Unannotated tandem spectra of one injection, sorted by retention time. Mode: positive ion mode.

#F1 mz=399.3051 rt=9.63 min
m/z Abund
95.083 12
119.086 8
133.099 9
143.018 6
147.115 8
163.126 16
233.189 5
307.831 2
338.098 4
381.334 7
397.189 4
397.385 16
399.305 100

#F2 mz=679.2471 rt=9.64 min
m/z Abund
283.259 11
328.230 4
335.185 5
337.101 51
338.105 13
365.131 100
366.080 9
366.136 33
367.136 13
379.242 5
399.312 4
677.426 6
677.478 6
677.564 5

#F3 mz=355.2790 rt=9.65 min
m/z Abund
177.167 6
222.016 6
299.142 5
353.202 3
353.387 5
355.276 100

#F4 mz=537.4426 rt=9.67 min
m/z Abund
103.080 4
261.216 2
377.336 3
381.792 2
395.142 4
489.780 5
491.824 2
499.357 3
501.427 3
507.831 1
523.394 4
535.437 5
537.448 100

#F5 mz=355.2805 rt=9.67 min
m/z Abund
241.032 10
261.003 7
271.191 6
353.217 5
353.262 3
355.280 100

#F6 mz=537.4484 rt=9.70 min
m/z Abund
161.045 5
163.084 7
173.113 4
177.083 4
282.278 4
319.783 4
397.738 4
455.950 6
489.799 4
497.241 4
519.500 3
520.417 4
535.421 4
537.452 100

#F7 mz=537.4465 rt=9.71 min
m/z Abund
161.898 29
215.191 65
264.261 38
281.272 67
297.225 65
301.083 61
337.102 37
417.677 35
421.365 32
488.764 54
489.809 72
521.478 35
535.286 59
535.460 100

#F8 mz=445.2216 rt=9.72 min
m/z Abund
132.069 14
171.135 14
179.074 17
187.148 23
207.066 13
259.030 19
279.101 11
286.195 12
426.288 16
428.349 15
433.737 22
443.253 14
443.328 62
445.225 100

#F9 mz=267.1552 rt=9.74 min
m/z Abund
157.121 3
249.142 18
251.080 6
251.159 10
265.063 3
267.154 100

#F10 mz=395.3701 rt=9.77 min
m/z Abund
105.009 18
125.134 14
145.112 18
147.119 15
159.112 25
160.109 17
227.178 20
255.218 15
315.310 15
337.105 100
338.123 14
341.320 14
368.211 18
395.370 50

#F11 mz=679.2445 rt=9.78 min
m/z Abund
159.114 2
163.098 2
283.244 4
283.265 3
337.104 62
338.105 12
339.064 2
339.093 3
339.118 2
365.135 100
366.140 19
367.140 7
378.233 2
465.370 2

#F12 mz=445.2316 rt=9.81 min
m/z Abund
131.074 23
169.998 17
178.169 23
179.063 24
179.180 22
225.046 18
259.030 68
315.096 27
379.335 22
389.152 36
442.321 20
443.154 25
443.278 18
443.343 100

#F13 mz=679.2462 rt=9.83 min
m/z Abund
243.097 1
282.213 1
283.264 1
335.171 1
336.990 2
337.101 46
338.107 10
339.110 2
365.133 100
366.088 4
366.140 27
367.142 5
676.599 3
677.480 2

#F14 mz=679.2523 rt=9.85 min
m/z Abund
107.080 3
251.134 2
313.747 2
337.012 2
337.103 50
338.098 11
339.131 3
365.136 100
366.091 3
366.134 20
367.133 2
676.494 4
677.501 3
677.556 2

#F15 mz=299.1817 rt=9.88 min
m/z Abund
184.144 17
252.235 16
256.137 16
263.116 18
299.181 100

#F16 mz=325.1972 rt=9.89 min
m/z Abund
92.889 11
122.990 8
127.855 11
190.104 10
240.225 10
247.237 8
281.127 10
281.159 15
309.194 10
323.166 13
323.346 6
325.192 100

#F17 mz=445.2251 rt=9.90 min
m/z Abund
90.959 15
177.029 11
203.174 16
280.001 7
315.103 7
317.098 14
333.100 7
337.100 10
343.168 11
375.010 10
428.376 9
443.261 12
443.334 46
445.230 100

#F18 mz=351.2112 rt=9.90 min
m/z Abund
217.082 3
222.043 8
226.948 7
308.152 7
333.250 10
349.093 8
349.183 8
351.212 100

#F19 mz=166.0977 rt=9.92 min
m/z Abund
83.061 39
124.090 100
125.074 34
149.090 38

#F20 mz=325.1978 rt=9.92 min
m/z Abund
90.956 37
90.978 20
140.069 16
158.959 25
186.110 19
191.070 22
255.029 19
255.175 5
323.118 24
323.182 14
325.199 100

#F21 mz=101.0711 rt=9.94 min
m/z Abund
100.108 9
100.505 11
100.889 4
101.073 100
101.334 7

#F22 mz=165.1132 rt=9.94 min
m/z Abund
83.060 8
84.939 5
102.973 7
124.091 5
125.086 6
147.088 8
148.082 3
162.001 4
165.117 100

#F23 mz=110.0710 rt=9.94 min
m/z Abund
87.000 60
97.010 39
98.014 45
99.015 100
99.941 42
100.006 44
107.958 48
110.073 59

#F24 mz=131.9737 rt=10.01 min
m/z Abund
98.963 38
106.955 76
111.996 81
115.940 13
119.945 19
121.965 93
131.975 100

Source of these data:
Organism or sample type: Homo sapiens
Instrument: maXis
Treatment: decomposition of donor body outdoors
Method: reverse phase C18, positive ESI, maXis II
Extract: 80% methanol
Material: skin swab
Clinical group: deceased
Dataset: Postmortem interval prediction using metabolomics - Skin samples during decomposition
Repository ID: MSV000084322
